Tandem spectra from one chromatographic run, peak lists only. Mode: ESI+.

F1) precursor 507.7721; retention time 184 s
| mz | Relative intensity |
| --- | --- |
| 70.0659 | 0.126 |
| 110.0710 | 0.230 |
| 155.0930 | 0.181 |
| 217.1180 | 1.000 |
| 235.1189 | 0.129 |
| 237.1161 | 0.134 |
| 266.1245 | 0.389 |
| 314.1714 | 0.915 |
| 315.1734 | 0.165 |
| 345.1666 | 0.268 |
| 346.1526 | 0.261 |
| 363.1776 | 0.440 |
| 446.2154 | 0.135 |
| 473.2256 | 0.259 |
| 474.2102 | 0.465 |
| 475.2140 | 0.124 |
| 476.2611 | 0.132 |
| 491.2383 | 0.271 |

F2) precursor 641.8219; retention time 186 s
| mz | Relative intensity |
| --- | --- |
| 101.0715 | 0.050 |
| 217.1178 | 0.491 |
| 218.1232 | 0.053 |
| 235.1199 | 0.088 |
| 266.1223 | 0.117 |
| 269.1073 | 0.271 |
| 314.1710 | 1.000 |
| 315.1746 | 0.144 |
| 363.1748 | 0.171 |
| 380.1704 | 0.282 |
| 380.6739 | 0.116 |
| 391.1729 | 0.065 |
| 397.1674 | 0.207 |
| 398.1668 | 0.063 |
| 485.2344 | 0.120 |
| 573.3143 | 0.052 |
| 631.2781 | 0.052 |
| 641.8228 | 0.097 |

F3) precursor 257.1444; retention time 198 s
| mz | Relative intensity |
| --- | --- |
| 70.0660 | 0.102 |
| 83.0601 | 0.046 |
| 86.0974 | 0.136 |
| 93.0445 | 0.044 |
| 103.0546 | 0.045 |
| 110.0711 | 1.000 |
| 111.0753 | 0.053 |
| 120.0810 | 0.255 |
| 121.0818 | 0.036 |
| 138.0661 | 0.032 |
| 166.0609 | 0.074 |
| 178.1330 | 0.052 |
| 234.1232 | 0.038 |
| 235.1186 | 0.103 |

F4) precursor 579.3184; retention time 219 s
| mz | Relative intensity |
| --- | --- |
| 136.0753 | 1.000 |
| 137.0787 | 0.092 |
| 147.0442 | 0.060 |
| 169.1329 | 0.171 |
| 175.1186 | 0.097 |
| 181.0968 | 0.459 |
| 197.1281 | 0.122 |
| 258.1077 | 0.065 |
| 264.1335 | 0.060 |
| 275.1017 | 0.111 |
| 292.1284 | 0.348 |
| 293.1317 | 0.060 |
| 354.2126 | 0.103 |
| 369.2357 | 0.067 |
| 411.2353 | 0.117 |
| 421.1694 | 0.111 |
| 428.2607 | 0.226 |
| 541.3448 | 0.163 |

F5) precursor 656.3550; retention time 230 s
| mz | Relative intensity |
| --- | --- |
| 136.0754 | 0.375 |
| 137.0782 | 0.111 |
| 183.1486 | 0.317 |
| 184.1509 | 0.104 |
| 211.1434 | 0.507 |
| 212.1471 | 0.180 |
| 233.1278 | 0.139 |
| 261.1236 | 0.105 |
| 263.1394 | 0.113 |
| 279.1329 | 1.000 |
| 280.1364 | 0.776 |
| 292.1295 | 0.121 |
| 375.2098 | 0.134 |
| 443.1995 | 0.182 |
| 540.2543 | 0.103 |
| 544.2790 | 0.143 |
| 653.3370 | 0.416 |
| 654.3332 | 0.133 |

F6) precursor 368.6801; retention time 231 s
| mz | Relative intensity |
| --- | --- |
| 86.0970 | 0.805 |
| 132.0997 | 0.185 |
| 139.9986 | 0.161 |
| 158.0117 | 0.184 |
| 223.0381 | 0.254 |
| 241.0485 | 0.216 |
| 252.0650 | 0.210 |
| 257.0822 | 0.215 |
| 289.1051 | 0.155 |
| 296.0544 | 1.000 |
| 297.0410 | 0.172 |
| 312.1360 | 0.547 |
| 314.0634 | 0.710 |
| 349.1532 | 0.199 |
| 354.1678 | 0.194 |
| 365.1149 | 0.667 |
| 367.1635 | 0.739 |
| 368.6788 | 0.503 |

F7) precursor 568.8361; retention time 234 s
| mz | Relative intensity |
| --- | --- |
| 70.0660 | 0.076 |
| 129.1013 | 0.087 |
| 133.0604 | 0.073 |
| 169.1330 | 0.148 |
| 197.1280 | 0.095 |
| 198.1241 | 0.082 |
| 213.0863 | 0.164 |
| 226.1178 | 0.322 |
| 230.1128 | 1.000 |
| 231.1156 | 0.114 |
| 243.1352 | 0.054 |
| 328.2231 | 0.088 |
| 338.1332 | 0.043 |
| 339.2019 | 0.217 |
| 340.2032 | 0.043 |
| 468.2448 | 0.345 |
| 469.2470 | 0.088 |
| 553.3336 | 0.039 |

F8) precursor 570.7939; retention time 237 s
| mz | Relative intensity |
| --- | --- |
| 110.0709 | 0.220 |
| 120.0807 | 0.126 |
| 136.0751 | 1.000 |
| 155.0806 | 0.210 |
| 217.1330 | 0.872 |
| 218.1357 | 0.143 |
| 235.1435 | 0.573 |
| 245.1274 | 0.316 |
| 263.1374 | 0.175 |
| 270.1190 | 0.695 |
| 317.6665 | 0.227 |
| 337.2224 | 0.285 |
| 365.2163 | 0.167 |
| 439.7269 | 0.158 |
| 474.2802 | 0.153 |
| 480.2543 | 0.156 |
| 502.2755 | 0.219 |
| 537.2753 | 0.206 |

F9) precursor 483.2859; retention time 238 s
| mz | Relative intensity |
| --- | --- |
| 70.0664 | 0.153 |
| 86.0964 | 0.073 |
| 126.0543 | 0.054 |
| 183.1485 | 0.302 |
| 184.1538 | 0.046 |
| 195.1108 | 0.062 |
| 211.1437 | 0.296 |
| 215.1383 | 1.000 |
| 216.1411 | 0.133 |
| 230.1134 | 0.076 |
| 284.1237 | 0.046 |
| 294.1815 | 0.091 |
| 308.1956 | 0.176 |
| 312.1916 | 0.128 |
| 316.1856 | 0.053 |
| 391.2364 | 0.128 |
| 409.2426 | 0.145 |
| 426.2685 | 0.070 |

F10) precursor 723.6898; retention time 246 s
| mz | Relative intensity |
| --- | --- |
| 120.0798 | 0.146 |
| 147.0763 | 0.108 |
| 195.1127 | 0.067 |
| 244.1278 | 0.721 |
| 245.1303 | 0.104 |
| 278.1496 | 0.127 |
| 296.1597 | 0.146 |
| 341.1809 | 1.000 |
| 342.1841 | 0.180 |
| 367.2349 | 0.059 |
| 395.2275 | 0.147 |
| 455.1845 | 0.078 |
| 473.2135 | 0.107 |
| 473.7127 | 0.060 |
| 526.2676 | 0.090 |
| 578.2790 | 0.089 |
| 578.7802 | 0.077 |
| 583.2475 | 0.060 |

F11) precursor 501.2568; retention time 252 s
| mz | Relative intensity |
| --- | --- |
| 70.0662 | 0.229 |
| 120.0798 | 0.111 |
| 133.0610 | 0.100 |
| 136.0751 | 0.169 |
| 155.0808 | 0.395 |
| 183.1485 | 0.260 |
| 213.0858 | 0.251 |
| 217.1331 | 0.162 |
| 230.1127 | 1.000 |
| 231.1164 | 0.125 |
| 233.1267 | 0.172 |
| 240.1689 | 0.085 |
| 245.1275 | 0.164 |
| 252.1338 | 0.145 |
| 261.1228 | 0.184 |
| 301.1900 | 0.089 |
| 337.2225 | 0.285 |
| 365.2172 | 0.139 |

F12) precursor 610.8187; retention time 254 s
| mz | Relative intensity |
| --- | --- |
| 70.0661 | 0.132 |
| 120.0806 | 0.123 |
| 129.1020 | 0.122 |
| 166.0850 | 0.112 |
| 169.1322 | 0.080 |
| 197.1288 | 0.094 |
| 209.0918 | 0.068 |
| 217.1331 | 0.702 |
| 218.1344 | 0.089 |
| 226.1539 | 0.346 |
| 245.1277 | 0.294 |
| 263.1381 | 1.000 |
| 264.1416 | 0.189 |
| 326.1704 | 0.181 |
| 371.2088 | 0.059 |
| 389.2175 | 0.214 |
| 489.2341 | 0.077 |
| 588.3062 | 0.067 |

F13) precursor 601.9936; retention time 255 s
| mz | Relative intensity |
| --- | --- |
| 70.0667 | 0.180 |
| 120.0795 | 0.492 |
| 129.1009 | 0.247 |
| 136.0751 | 0.422 |
| 143.1169 | 0.403 |
| 171.1136 | 0.223 |
| 199.1059 | 0.365 |
| 201.1210 | 0.230 |
| 217.1325 | 1.000 |
| 227.1008 | 0.709 |
| 235.1421 | 0.260 |
| 245.1273 | 0.322 |
| 263.1388 | 0.190 |
| 317.1447 | 0.389 |
| 326.1696 | 0.383 |
| 337.2229 | 0.280 |
| 365.2151 | 0.186 |
| 544.9606 | 0.168 |

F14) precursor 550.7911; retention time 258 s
| mz | Relative intensity |
| --- | --- |
| 70.0659 | 0.097 |
| 136.0753 | 0.332 |
| 155.0808 | 0.222 |
| 183.1493 | 0.177 |
| 213.0864 | 0.168 |
| 217.1326 | 0.197 |
| 230.1127 | 1.000 |
| 231.1161 | 0.107 |
| 235.1435 | 0.193 |
| 240.1699 | 0.086 |
| 245.1282 | 0.160 |
| 252.1332 | 0.159 |
| 263.1385 | 0.110 |
| 337.2228 | 0.454 |
| 338.2253 | 0.094 |
| 365.2175 | 0.250 |
| 366.2210 | 0.063 |
| 399.2016 | 0.101 |

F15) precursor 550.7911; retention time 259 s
| mz | Relative intensity |
| --- | --- |
| 70.0661 | 0.117 |
| 133.0602 | 0.076 |
| 136.0751 | 0.355 |
| 155.0811 | 0.278 |
| 183.1485 | 0.222 |
| 213.0866 | 0.159 |
| 217.1327 | 0.213 |
| 230.1127 | 1.000 |
| 231.1152 | 0.111 |
| 235.1431 | 0.188 |
| 240.1702 | 0.081 |
| 245.1280 | 0.158 |
| 252.1335 | 0.161 |
| 263.1386 | 0.107 |
| 337.2228 | 0.412 |
| 338.2255 | 0.088 |
| 365.2180 | 0.227 |
| 399.2019 | 0.112 |

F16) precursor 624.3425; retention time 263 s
| mz | Relative intensity |
| --- | --- |
| 86.0970 | 0.043 |
| 183.1122 | 0.083 |
| 201.1226 | 0.296 |
| 202.1249 | 0.036 |
| 211.1072 | 0.032 |
| 228.1341 | 0.042 |
| 229.1177 | 0.105 |
| 244.0924 | 0.046 |
| 322.1862 | 0.049 |
| 435.2709 | 0.036 |
| 477.9870 | 0.041 |
| 540.0049 | 0.104 |
| 558.0146 | 0.031 |
| 622.0272 | 1.000 |

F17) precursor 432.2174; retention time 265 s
| mz | Relative intensity |
| --- | --- |
| 103.0545 | 0.043 |
| 120.0805 | 1.000 |
| 121.0844 | 0.101 |
| 141.1016 | 0.162 |
| 169.0966 | 0.190 |
| 195.1494 | 0.051 |
| 199.1058 | 0.170 |
| 217.1335 | 0.131 |
| 223.1091 | 0.078 |
| 227.1010 | 0.323 |
| 228.1034 | 0.055 |
| 245.1271 | 0.146 |
| 298.1537 | 0.109 |
| 316.1652 | 0.082 |
| 326.1714 | 0.106 |
| 374.1705 | 0.057 |
| 413.2145 | 0.061 |

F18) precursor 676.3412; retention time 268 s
| mz | Relative intensity |
| --- | --- |
| 70.0661 | 0.173 |
| 120.0800 | 0.264 |
| 129.1014 | 0.108 |
| 181.0962 | 0.134 |
| 211.1443 | 0.124 |
| 213.1225 | 1.000 |
| 214.1276 | 0.100 |
| 217.1331 | 0.110 |
| 226.1534 | 0.223 |
| 227.1046 | 0.096 |
| 244.1276 | 0.636 |
| 245.1274 | 0.171 |
| 263.1377 | 0.868 |
| 264.1428 | 0.085 |
| 341.1804 | 0.833 |
| 342.1832 | 0.154 |
| 376.1644 | 0.158 |
| 673.3395 | 0.154 |

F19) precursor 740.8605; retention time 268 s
| mz | Relative intensity |
| --- | --- |
| 166.0853 | 0.085 |
| 167.0813 | 0.067 |
| 185.0901 | 0.104 |
| 209.0914 | 0.070 |
| 217.1329 | 0.276 |
| 218.1356 | 0.065 |
| 226.1541 | 0.202 |
| 233.0947 | 0.216 |
| 245.1281 | 0.160 |
| 246.1302 | 0.062 |
| 261.0902 | 0.095 |
| 263.1380 | 1.000 |
| 264.1408 | 0.172 |
| 326.1697 | 0.061 |
| 610.8215 | 0.088 |
| 611.3221 | 0.064 |
| 633.3348 | 0.067 |
| 714.3805 | 0.133 |

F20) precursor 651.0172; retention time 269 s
| mz | Relative intensity |
| --- | --- |
| 120.0804 | 1.000 |
| 121.0834 | 0.137 |
| 129.1019 | 0.099 |
| 141.1017 | 0.170 |
| 169.0968 | 0.210 |
| 199.1069 | 0.171 |
| 212.1015 | 0.137 |
| 217.1316 | 0.450 |
| 219.1485 | 0.939 |
| 220.1509 | 0.159 |
| 227.1022 | 0.342 |
| 245.1280 | 0.235 |
| 247.1431 | 0.528 |
| 300.1201 | 0.097 |
| 317.1458 | 0.335 |
| 326.1696 | 0.231 |
| 337.2225 | 0.187 |
| 365.2176 | 0.126 |

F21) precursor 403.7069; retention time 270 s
| mz | Relative intensity |
| --- | --- |
| 70.0666 | 0.061 |
| 72.0816 | 0.036 |
| 103.0549 | 0.040 |
| 120.0804 | 1.000 |
| 121.0831 | 0.096 |
| 141.1016 | 0.278 |
| 166.0863 | 0.278 |
| 169.0964 | 0.323 |
| 199.1081 | 0.208 |
| 217.1328 | 0.219 |
| 218.1363 | 0.049 |
| 227.1019 | 0.212 |
| 245.1277 | 0.186 |
| 270.1622 | 0.043 |
| 298.1538 | 0.130 |
| 316.1624 | 0.078 |
| 326.1690 | 0.039 |
| 374.1715 | 0.046 |

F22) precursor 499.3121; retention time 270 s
| mz | Relative intensity |
| --- | --- |
| 70.0666 | 0.171 |
| 86.0966 | 0.747 |
| 155.0817 | 0.256 |
| 183.1491 | 0.430 |
| 192.1324 | 0.153 |
| 211.1443 | 0.163 |
| 217.1331 | 0.152 |
| 231.1693 | 0.584 |
| 239.1485 | 0.568 |
| 240.1550 | 0.300 |
| 256.1760 | 0.358 |
| 265.1659 | 1.000 |
| 296.1713 | 0.273 |
| 313.1978 | 0.293 |
| 313.6920 | 0.721 |
| 314.1950 | 0.274 |
| 327.6880 | 0.877 |
| 328.1917 | 0.364 |

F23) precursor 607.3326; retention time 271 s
| mz | Relative intensity |
| --- | --- |
| 70.0660 | 0.071 |
| 133.0606 | 0.060 |
| 136.0753 | 0.156 |
| 155.0808 | 0.126 |
| 183.1486 | 0.118 |
| 185.1642 | 0.159 |
| 213.0863 | 0.133 |
| 213.1592 | 0.147 |
| 217.1329 | 0.104 |
| 230.1127 | 1.000 |
| 231.1154 | 0.115 |
| 245.1275 | 0.108 |
| 252.1335 | 0.097 |
| 337.2226 | 0.290 |
| 338.2260 | 0.060 |
| 365.2173 | 0.205 |
| 399.2012 | 0.088 |
| 594.3232 | 0.075 |

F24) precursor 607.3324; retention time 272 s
| mz | Relative intensity |
| --- | --- |
| 70.0662 | 0.081 |
| 133.0605 | 0.074 |
| 136.0751 | 0.189 |
| 155.0809 | 0.126 |
| 183.1485 | 0.134 |
| 185.1641 | 0.183 |
| 213.0860 | 0.129 |
| 213.1589 | 0.165 |
| 217.1318 | 0.115 |
| 230.1127 | 1.000 |
| 231.1153 | 0.116 |
| 245.1275 | 0.121 |
| 252.1339 | 0.103 |
| 337.2230 | 0.317 |
| 338.2246 | 0.059 |
| 365.2177 | 0.229 |
| 399.2019 | 0.088 |
| 594.3239 | 0.074 |

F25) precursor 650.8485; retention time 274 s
| mz | Relative intensity |
| --- | --- |
| 70.0659 | 0.072 |
| 155.0808 | 0.120 |
| 173.1279 | 0.226 |
| 183.1485 | 0.106 |
| 201.1228 | 0.394 |
| 213.0864 | 0.116 |
| 217.1334 | 0.081 |
| 230.1127 | 1.000 |
| 231.1157 | 0.121 |
| 245.1275 | 0.084 |
| 252.1332 | 0.096 |
| 300.1910 | 0.256 |
| 337.2227 | 0.322 |
| 338.2253 | 0.064 |
| 365.2176 | 0.222 |
| 399.2018 | 0.068 |
| 594.3239 | 0.133 |
| 609.3378 | 0.094 |

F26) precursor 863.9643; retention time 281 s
| mz | Relative intensity |
| --- | --- |
| 147.0758 | 0.127 |
| 173.1272 | 0.031 |
| 201.1232 | 0.077 |
| 227.1015 | 0.051 |
| 244.1283 | 1.000 |
| 245.1312 | 0.154 |
| 281.1245 | 0.036 |
| 299.1349 | 0.037 |
| 300.1909 | 0.123 |
| 337.2228 | 0.058 |
| 365.2169 | 0.074 |
| 463.2519 | 0.041 |
| 609.3394 | 0.052 |
| 655.3403 | 0.060 |
| 776.4296 | 0.039 |

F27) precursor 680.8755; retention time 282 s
| mz | Relative intensity |
| --- | --- |
| 70.0668 | 0.037 |
| 86.0973 | 0.032 |
| 110.0725 | 0.092 |
| 183.1492 | 0.066 |
| 189.0851 | 0.067 |
| 217.0804 | 0.159 |
| 223.1551 | 0.045 |
| 229.1537 | 1.000 |
| 230.1573 | 0.145 |
| 251.1481 | 0.053 |
| 342.2394 | 0.032 |
| 365.1988 | 0.033 |
| 376.2198 | 0.044 |
| 445.1931 | 0.036 |
| 473.2789 | 0.032 |
| 559.2297 | 0.043 |
| 593.3007 | 0.032 |
| 672.3173 | 0.035 |

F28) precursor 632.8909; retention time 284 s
| mz | Relative intensity |
| --- | --- |
| 70.0658 | 0.085 |
| 110.0709 | 0.116 |
| 183.1491 | 0.056 |
| 187.1073 | 0.371 |
| 215.1017 | 0.104 |
| 223.1558 | 0.058 |
| 229.1541 | 1.000 |
| 230.1562 | 0.154 |
| 231.1646 | 0.040 |
| 244.0896 | 0.040 |
| 251.1502 | 0.065 |
| 344.1431 | 0.059 |
| 365.1928 | 0.046 |
| 458.1906 | 0.118 |
| 461.2749 | 0.054 |
| 494.2372 | 0.063 |
| 571.2708 | 0.070 |
| 607.3197 | 0.047 |

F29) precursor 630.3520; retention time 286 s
| mz | Relative intensity |
| --- | --- |
| 70.0655 | 0.063 |
| 110.0718 | 0.161 |
| 136.0760 | 0.047 |
| 183.1497 | 0.080 |
| 187.1072 | 0.321 |
| 188.1078 | 0.053 |
| 211.1432 | 0.054 |
| 215.1018 | 0.119 |
| 223.1542 | 0.064 |
| 229.1539 | 1.000 |
| 230.1578 | 0.101 |
| 244.0913 | 0.068 |
| 251.1492 | 0.103 |
| 344.1467 | 0.103 |
| 458.1842 | 0.091 |
| 494.2377 | 0.072 |
| 571.2671 | 0.068 |
| 607.3179 | 0.049 |

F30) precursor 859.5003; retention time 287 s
| mz | Relative intensity |
| --- | --- |
| 169.1331 | 0.322 |
| 197.1278 | 0.240 |
| 230.1127 | 0.358 |
| 231.1694 | 0.207 |
| 240.0968 | 0.185 |
| 258.1072 | 0.474 |
| 437.2028 | 0.233 |
| 441.3060 | 0.249 |
| 567.3128 | 0.190 |
| 615.8691 | 0.247 |
| 616.3704 | 0.176 |
| 730.9500 | 0.414 |
| 731.4516 | 0.366 |
| 731.9529 | 0.193 |
| 850.4960 | 0.352 |
| 850.9965 | 0.380 |
| 851.4975 | 0.213 |
| 859.5001 | 1.000 |

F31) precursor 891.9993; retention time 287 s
| mz | Relative intensity |
| --- | --- |
| 136.0753 | 0.575 |
| 169.1325 | 0.258 |
| 181.0961 | 0.403 |
| 183.1489 | 0.184 |
| 197.1284 | 0.255 |
| 211.1426 | 0.246 |
| 258.1078 | 0.143 |
| 275.1006 | 0.185 |
| 292.1280 | 1.000 |
| 293.1313 | 0.160 |
| 310.2119 | 0.158 |
| 342.2385 | 0.479 |
| 421.1701 | 0.709 |
| 422.1738 | 0.162 |
| 681.4176 | 0.313 |
| 681.9157 | 0.226 |
| 730.3765 | 0.221 |
| 891.9997 | 0.863 |

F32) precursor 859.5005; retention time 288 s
| mz | Relative intensity |
| --- | --- |
| 169.1330 | 0.436 |
| 197.1278 | 0.329 |
| 230.1126 | 0.458 |
| 231.1693 | 0.273 |
| 240.0967 | 0.229 |
| 258.1073 | 0.587 |
| 437.2025 | 0.278 |
| 441.3061 | 0.290 |
| 567.3124 | 0.211 |
| 615.8693 | 0.317 |
| 616.3704 | 0.236 |
| 730.9503 | 0.453 |
| 731.4509 | 0.409 |
| 731.9521 | 0.215 |
| 850.4951 | 0.386 |
| 850.9964 | 0.417 |
| 851.4976 | 0.244 |
| 859.5002 | 1.000 |

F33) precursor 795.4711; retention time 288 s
| mz | Relative intensity |
| --- | --- |
| 183.1487 | 0.201 |
| 199.1069 | 0.223 |
| 209.0913 | 0.196 |
| 211.1431 | 0.230 |
| 227.1020 | 0.206 |
| 231.1693 | 0.403 |
| 280.1645 | 0.322 |
| 308.1592 | 0.158 |
| 326.1701 | 0.265 |
| 393.2479 | 0.234 |
| 421.2436 | 0.162 |
| 439.2541 | 0.208 |
| 441.3061 | 0.315 |
| 680.3903 | 0.242 |
| 680.8917 | 0.200 |
| 736.9324 | 0.207 |
| 737.4337 | 0.183 |
| 795.4717 | 1.000 |

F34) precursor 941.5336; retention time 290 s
| mz | Relative intensity |
| --- | --- |
| 136.0751 | 0.318 |
| 181.0964 | 0.188 |
| 211.1432 | 0.101 |
| 231.1695 | 0.116 |
| 292.1281 | 0.562 |
| 421.1707 | 0.471 |
| 422.1740 | 0.107 |
| 441.3060 | 0.203 |
| 615.8686 | 0.109 |
| 617.2916 | 0.119 |
| 730.3751 | 0.173 |
| 730.9505 | 0.197 |
| 731.4520 | 0.153 |
| 825.9511 | 0.179 |
| 826.4519 | 0.172 |
| 882.4922 | 0.140 |
| 882.9941 | 0.140 |
| 941.5341 | 1.000 |

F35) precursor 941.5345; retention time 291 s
| mz | Relative intensity |
| --- | --- |
| 136.0751 | 0.363 |
| 181.0966 | 0.218 |
| 211.1433 | 0.116 |
| 231.1695 | 0.131 |
| 292.1284 | 0.630 |
| 421.1709 | 0.523 |
| 422.1743 | 0.116 |
| 441.3066 | 0.220 |
| 615.8694 | 0.123 |
| 617.2917 | 0.127 |
| 730.3755 | 0.186 |
| 730.9504 | 0.198 |
| 731.4520 | 0.162 |
| 825.9515 | 0.189 |
| 826.4531 | 0.172 |
| 882.4931 | 0.144 |
| 882.9943 | 0.138 |
| 941.5338 | 1.000 |

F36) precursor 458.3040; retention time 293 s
| mz | Relative intensity |
| --- | --- |
| 70.0678 | 0.103 |
| 86.0967 | 0.120 |
| 110.0712 | 0.192 |
| 132.1004 | 0.054 |
| 166.0608 | 0.242 |
| 183.1482 | 0.223 |
| 211.1422 | 0.159 |
| 212.1463 | 0.054 |
| 223.1548 | 0.186 |
| 234.1244 | 0.175 |
| 251.1493 | 1.000 |
| 252.1502 | 0.152 |
| 261.1362 | 0.059 |
| 279.1493 | 0.104 |
| 364.2337 | 0.611 |
| 365.2338 | 0.116 |
| 376.1961 | 0.403 |
| 377.2007 | 0.081 |

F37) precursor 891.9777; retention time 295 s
| mz | Relative intensity |
| --- | --- |
| 200.1390 | 0.246 |
| 227.1018 | 0.593 |
| 230.1120 | 0.334 |
| 296.1958 | 0.357 |
| 326.1699 | 0.432 |
| 331.1601 | 0.335 |
| 395.2651 | 0.249 |
| 455.2648 | 0.273 |
| 475.2212 | 0.835 |
| 583.3217 | 0.853 |
| 584.3245 | 0.297 |
| 626.3490 | 0.357 |
| 707.4083 | 0.393 |
| 714.8791 | 1.000 |
| 715.3802 | 0.643 |
| 715.8808 | 0.271 |
| 725.4172 | 0.851 |
| 726.4207 | 0.394 |

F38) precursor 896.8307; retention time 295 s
| mz | Relative intensity |
| --- | --- |
| 200.1393 | 0.256 |
| 227.1016 | 0.074 |
| 228.1337 | 0.130 |
| 234.1434 | 0.080 |
| 296.1963 | 0.070 |
| 342.1806 | 0.077 |
| 455.2638 | 0.085 |
| 467.2735 | 0.076 |
| 475.2211 | 0.074 |
| 583.3221 | 0.183 |
| 638.3497 | 0.119 |
| 714.8795 | 1.000 |
| 715.3803 | 0.774 |
| 715.8818 | 0.392 |
| 716.3820 | 0.142 |
| 725.4167 | 0.083 |
| 834.4700 | 0.103 |
| 846.4390 | 0.142 |

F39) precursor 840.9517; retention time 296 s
| mz | Relative intensity |
| --- | --- |
| 197.1278 | 0.260 |
| 227.1025 | 0.785 |
| 230.1153 | 0.256 |
| 245.1125 | 1.000 |
| 251.1482 | 0.280 |
| 296.1971 | 0.508 |
| 326.1703 | 0.473 |
| 342.1827 | 0.291 |
| 395.2621 | 0.291 |
| 428.2114 | 0.360 |
| 455.2621 | 0.335 |
| 475.2221 | 0.798 |
| 525.3029 | 0.331 |
| 583.3231 | 0.993 |
| 584.3290 | 0.361 |
| 606.3611 | 0.292 |
| 624.3682 | 0.569 |
| 625.3727 | 0.278 |

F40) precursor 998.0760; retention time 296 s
| mz | Relative intensity |
| --- | --- |
| 101.0707 | 0.121 |
| 136.0751 | 0.121 |
| 249.1594 | 0.208 |
| 258.1075 | 0.320 |
| 277.1537 | 0.163 |
| 405.2130 | 0.503 |
| 421.1719 | 0.124 |
| 441.3064 | 0.270 |
| 534.2548 | 0.478 |
| 535.2582 | 0.134 |
| 730.3760 | 0.127 |
| 730.9504 | 0.153 |
| 731.4531 | 0.127 |
| 843.4593 | 0.158 |
| 882.4945 | 0.153 |
| 882.9949 | 0.132 |
| 939.5370 | 0.118 |
| 998.0760 | 1.000 |

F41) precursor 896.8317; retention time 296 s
| mz | Relative intensity |
| --- | --- |
| 200.1385 | 0.306 |
| 228.1337 | 0.148 |
| 234.1446 | 0.091 |
| 342.1802 | 0.068 |
| 455.2669 | 0.077 |
| 467.2734 | 0.081 |
| 580.8358 | 0.056 |
| 583.3211 | 0.142 |
| 638.3501 | 0.136 |
| 714.8792 | 1.000 |
| 715.3806 | 0.772 |
| 715.8818 | 0.399 |
| 716.3830 | 0.178 |
| 834.4706 | 0.111 |
| 835.4734 | 0.056 |
| 846.4370 | 0.149 |
| 847.4427 | 0.072 |
| 865.4741 | 0.062 |

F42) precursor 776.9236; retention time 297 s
| mz | Relative intensity |
| --- | --- |
| 197.1276 | 0.237 |
| 199.1068 | 0.365 |
| 226.1178 | 0.154 |
| 227.1019 | 1.000 |
| 249.1263 | 0.209 |
| 296.1954 | 0.253 |
| 298.1749 | 0.416 |
| 326.1700 | 0.488 |
| 342.1800 | 0.314 |
| 397.2452 | 0.450 |
| 453.2442 | 0.195 |
| 455.2654 | 0.297 |
| 475.2229 | 0.668 |
| 496.3118 | 0.527 |
| 497.3163 | 0.165 |
| 583.3228 | 0.680 |
| 584.3267 | 0.243 |
| 714.8816 | 0.166 |

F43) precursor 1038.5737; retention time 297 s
| mz | Relative intensity |
| --- | --- |
| 245.1130 | 0.093 |
| 296.1959 | 0.124 |
| 340.1618 | 0.156 |
| 453.2440 | 0.237 |
| 583.3231 | 0.116 |
| 635.3495 | 0.147 |
| 636.3383 | 0.090 |
| 638.3481 | 0.147 |
| 653.3602 | 0.570 |
| 654.3633 | 0.195 |
| 714.8792 | 1.000 |
| 715.3816 | 0.786 |
| 715.8816 | 0.375 |
| 716.3820 | 0.150 |
| 834.4707 | 0.103 |
| 933.5398 | 0.152 |
| 1032.6062 | 0.225 |
| 1033.6073 | 0.132 |

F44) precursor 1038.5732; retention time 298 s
| mz | Relative intensity |
| --- | --- |
| 197.1281 | 0.108 |
| 296.1965 | 0.131 |
| 340.1603 | 0.162 |
| 341.1793 | 0.175 |
| 453.2451 | 0.270 |
| 583.3229 | 0.144 |
| 635.3503 | 0.150 |
| 638.3498 | 0.167 |
| 653.3604 | 0.548 |
| 654.3628 | 0.187 |
| 714.8796 | 1.000 |
| 715.3804 | 0.756 |
| 715.8817 | 0.385 |
| 716.3828 | 0.149 |
| 834.4688 | 0.108 |
| 933.5391 | 0.143 |
| 1032.6055 | 0.240 |
| 1033.6086 | 0.137 |

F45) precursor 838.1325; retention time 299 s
| mz | Relative intensity |
| --- | --- |
| 120.0818 | 0.086 |
| 187.1447 | 0.080 |
| 197.1277 | 0.080 |
| 226.1179 | 0.116 |
| 245.1124 | 1.000 |
| 246.1194 | 0.088 |
| 340.1613 | 0.199 |
| 342.1808 | 0.183 |
| 355.1591 | 0.092 |
| 453.2473 | 0.206 |
| 455.2658 | 0.141 |
| 472.2947 | 0.083 |
| 583.3221 | 0.370 |
| 584.3256 | 0.161 |
| 638.3518 | 0.142 |
| 653.3657 | 0.139 |
| 827.4299 | 0.183 |
| 828.4358 | 0.080 |

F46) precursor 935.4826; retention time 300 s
| mz | Relative intensity |
| --- | --- |
| 120.0810 | 0.146 |
| 129.1010 | 0.079 |
| 147.0742 | 0.055 |
| 226.1176 | 0.075 |
| 244.1283 | 0.375 |
| 245.1281 | 0.084 |
| 278.1479 | 0.062 |
| 296.1601 | 0.106 |
| 323.1703 | 0.070 |
| 341.1813 | 1.000 |
| 342.1835 | 0.193 |
| 367.2345 | 0.063 |
| 395.2268 | 0.092 |
| 488.2489 | 0.053 |
| 526.2649 | 0.080 |
| 527.2789 | 0.209 |
| 528.2785 | 0.059 |
| 708.3262 | 0.064 |

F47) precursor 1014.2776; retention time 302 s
| mz | Relative intensity |
| --- | --- |
| 120.0808 | 0.130 |
| 147.0764 | 0.050 |
| 187.1424 | 0.056 |
| 195.1130 | 0.033 |
| 244.1287 | 0.305 |
| 245.1228 | 0.043 |
| 278.1507 | 0.057 |
| 296.1601 | 0.045 |
| 323.1720 | 0.061 |
| 341.1813 | 1.000 |
| 342.1837 | 0.209 |
| 367.2327 | 0.049 |
| 395.2313 | 0.086 |
| 428.2159 | 0.038 |
| 488.2526 | 0.043 |
| 526.2736 | 0.060 |
| 527.2797 | 0.047 |
| 673.3307 | 0.055 |

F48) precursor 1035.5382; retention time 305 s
| mz | Relative intensity |
| --- | --- |
| 120.0799 | 0.164 |
| 226.1183 | 0.102 |
| 295.1379 | 0.108 |
| 323.1704 | 0.370 |
| 344.1807 | 0.449 |
| 392.1910 | 0.553 |
| 393.1958 | 0.119 |
| 395.2277 | 0.160 |
| 410.2034 | 0.296 |
| 491.2598 | 0.275 |
| 509.2698 | 0.112 |
| 526.2695 | 0.143 |
| 543.3120 | 0.144 |
| 583.3214 | 0.144 |
| 640.3640 | 1.000 |
| 641.3662 | 0.290 |
| 673.3367 | 0.125 |
| 926.4955 | 0.120 |

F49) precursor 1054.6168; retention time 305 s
| mz | Relative intensity |
| --- | --- |
| 136.0742 | 0.351 |
| 199.1808 | 0.185 |
| 211.1418 | 0.195 |
| 227.1749 | 0.379 |
| 258.1068 | 0.203 |
| 292.1296 | 0.422 |
| 390.2376 | 0.185 |
| 392.1911 | 0.217 |
| 421.1706 | 0.431 |
| 441.3060 | 0.305 |
| 518.2968 | 0.211 |
| 527.2815 | 0.155 |
| 534.2578 | 0.204 |
| 647.3361 | 0.846 |
| 648.3406 | 0.288 |
| 939.0328 | 0.158 |
| 956.5533 | 0.174 |
| 1054.6183 | 1.000 |

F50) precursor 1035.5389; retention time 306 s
| mz | Relative intensity |
| --- | --- |
| 120.0805 | 0.231 |
| 212.1392 | 0.130 |
| 295.1372 | 0.126 |
| 323.1702 | 0.366 |
| 344.1804 | 0.455 |
| 392.1920 | 0.575 |
| 393.1947 | 0.155 |
| 395.2290 | 0.193 |
| 410.2023 | 0.335 |
| 491.2591 | 0.335 |
| 509.2690 | 0.131 |
| 526.2708 | 0.202 |
| 543.3130 | 0.118 |
| 583.3217 | 0.146 |
| 640.3646 | 1.000 |
| 641.3679 | 0.322 |
| 673.3356 | 0.156 |
| 926.4959 | 0.135 |

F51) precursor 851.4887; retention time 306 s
| mz | Relative intensity |
| --- | --- |
| 86.0966 | 0.136 |
| 169.1329 | 0.510 |
| 183.1483 | 0.271 |
| 197.1279 | 0.155 |
| 211.1435 | 0.328 |
| 231.1693 | 0.562 |
| 324.2269 | 0.170 |
| 338.1335 | 0.521 |
| 409.2067 | 0.559 |
| 410.2097 | 0.135 |
| 437.2015 | 1.000 |
| 438.2053 | 0.230 |
| 441.3051 | 0.420 |
| 550.2853 | 0.411 |
| 607.3048 | 0.191 |
| 630.8376 | 0.142 |
| 711.3902 | 0.126 |
| 735.9044 | 0.122 |

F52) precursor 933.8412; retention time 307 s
| mz | Relative intensity |
| --- | --- |
| 197.1268 | 0.266 |
| 207.0788 | 0.320 |
| 226.1168 | 0.292 |
| 227.1019 | 0.583 |
| 244.1296 | 0.271 |
| 245.1135 | 0.286 |
| 326.1698 | 0.526 |
| 340.1597 | 0.355 |
| 342.1793 | 0.290 |
| 453.2450 | 0.545 |
| 455.2615 | 0.419 |
| 532.2410 | 0.485 |
| 583.3233 | 1.000 |
| 584.3239 | 0.389 |
| 635.3506 | 0.278 |
| 638.3508 | 0.357 |
| 653.3616 | 0.770 |
| 654.3598 | 0.275 |

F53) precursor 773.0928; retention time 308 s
| mz | Relative intensity |
| --- | --- |
| 150.0572 | 0.299 |
| 199.1062 | 0.233 |
| 200.1386 | 1.000 |
| 227.1017 | 0.552 |
| 228.1340 | 0.362 |
| 245.1276 | 0.165 |
| 249.1255 | 0.255 |
| 308.1960 | 0.132 |
| 326.1699 | 0.265 |
| 342.1796 | 0.304 |
| 455.2644 | 0.347 |
| 467.2715 | 0.142 |
| 472.2914 | 0.174 |
| 475.2205 | 0.453 |
| 583.3231 | 0.916 |
| 584.3246 | 0.334 |
| 620.3386 | 0.138 |
| 638.3495 | 0.339 |

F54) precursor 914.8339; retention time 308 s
| mz | Relative intensity |
| --- | --- |
| 226.1176 | 0.212 |
| 227.1016 | 0.643 |
| 249.1259 | 0.266 |
| 326.1700 | 0.472 |
| 340.1606 | 0.361 |
| 342.1801 | 0.243 |
| 453.2448 | 0.535 |
| 455.2625 | 0.328 |
| 475.2212 | 1.000 |
| 476.2249 | 0.260 |
| 583.3218 | 0.970 |
| 584.3254 | 0.364 |
| 635.3496 | 0.239 |
| 638.3494 | 0.346 |
| 653.3598 | 0.842 |
| 654.3627 | 0.312 |
| 809.4155 | 0.186 |
| 908.4858 | 0.210 |

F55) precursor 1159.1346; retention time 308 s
| mz | Relative intensity |
| --- | --- |
| 227.1019 | 0.296 |
| 249.1257 | 0.070 |
| 326.1697 | 0.320 |
| 455.2633 | 0.098 |
| 475.2208 | 1.000 |
| 476.2237 | 0.227 |
| 477.2216 | 0.074 |
| 583.3226 | 0.380 |
| 584.3248 | 0.124 |
| 603.2781 | 0.112 |
| 638.3470 | 0.112 |
| 865.4757 | 0.123 |
| 908.4838 | 0.087 |
| 1032.6068 | 0.134 |
| 1033.6072 | 0.069 |
| 1057.5343 | 0.633 |
| 1058.5392 | 0.346 |
| 1059.5397 | 0.138 |

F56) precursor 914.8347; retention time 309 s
| mz | Relative intensity |
| --- | --- |
| 199.1066 | 0.189 |
| 226.1182 | 0.208 |
| 227.1018 | 0.686 |
| 249.1255 | 0.242 |
| 296.1962 | 0.195 |
| 326.1699 | 0.434 |
| 340.1609 | 0.402 |
| 342.1795 | 0.250 |
| 453.2453 | 0.542 |
| 455.2627 | 0.358 |
| 475.2212 | 0.933 |
| 476.2240 | 0.252 |
| 583.3223 | 1.000 |
| 584.3253 | 0.332 |
| 635.3486 | 0.215 |
| 638.3475 | 0.358 |
| 653.3593 | 0.753 |
| 654.3635 | 0.271 |

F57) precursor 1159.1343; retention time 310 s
| mz | Relative intensity |
| --- | --- |
| 227.1018 | 0.294 |
| 249.1260 | 0.073 |
| 326.1703 | 0.339 |
| 455.2639 | 0.088 |
| 475.2211 | 1.000 |
| 476.2239 | 0.236 |
| 477.2225 | 0.077 |
| 583.3235 | 0.369 |
| 584.3267 | 0.127 |
| 603.2784 | 0.107 |
| 638.3489 | 0.110 |
| 865.4756 | 0.127 |
| 908.4863 | 0.082 |
| 1032.6068 | 0.136 |
| 1033.6089 | 0.074 |
| 1057.5365 | 0.596 |
| 1058.5403 | 0.343 |
| 1059.5413 | 0.129 |

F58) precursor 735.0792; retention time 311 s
| mz | Relative intensity |
| --- | --- |
| 150.0584 | 0.447 |
| 183.1487 | 0.169 |
| 199.1076 | 0.259 |
| 211.1425 | 0.219 |
| 227.1021 | 0.502 |
| 245.1268 | 0.248 |
| 249.1269 | 0.342 |
| 326.1695 | 0.216 |
| 342.1804 | 0.395 |
| 367.2170 | 0.165 |
| 424.7463 | 0.178 |
| 455.2647 | 0.413 |
| 472.2915 | 0.243 |
| 475.2215 | 0.268 |
| 523.8147 | 0.165 |
| 583.3220 | 1.000 |
| 584.3251 | 0.308 |
| 638.3477 | 0.221 |

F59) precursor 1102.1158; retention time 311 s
| mz | Relative intensity |
| --- | --- |
| 227.1020 | 0.337 |
| 249.1259 | 0.065 |
| 326.1703 | 0.347 |
| 342.1799 | 0.080 |
| 455.2648 | 0.114 |
| 472.2892 | 0.057 |
| 475.2213 | 1.000 |
| 476.2240 | 0.243 |
| 477.2215 | 0.072 |
| 583.3242 | 0.381 |
| 584.3257 | 0.123 |
| 603.2777 | 0.095 |
| 751.4329 | 0.123 |
| 908.4879 | 0.067 |
| 1046.6232 | 0.104 |
| 1057.5377 | 0.388 |
| 1058.5398 | 0.221 |
| 1059.5378 | 0.096 |

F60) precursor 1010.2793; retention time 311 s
| mz | Relative intensity |
| --- | --- |
| 120.0797 | 0.313 |
| 187.1075 | 0.160 |
| 226.1166 | 0.148 |
| 295.1439 | 0.140 |
| 323.1704 | 0.468 |
| 326.1711 | 0.184 |
| 392.1928 | 0.622 |
| 393.1963 | 0.140 |
| 395.2316 | 0.208 |
| 410.2039 | 0.342 |
| 491.2610 | 0.323 |
| 492.2657 | 0.151 |
| 526.2677 | 0.169 |
| 543.3155 | 0.184 |
| 583.3237 | 0.142 |
| 640.3667 | 1.000 |
| 641.3693 | 0.280 |
| 821.4137 | 0.174 |

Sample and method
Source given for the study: food metagenome
Instrument: maXis
Method: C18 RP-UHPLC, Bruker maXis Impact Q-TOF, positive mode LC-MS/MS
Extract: ethanol
Material: food and beverage
Title: Global Foodomics dataset 3500
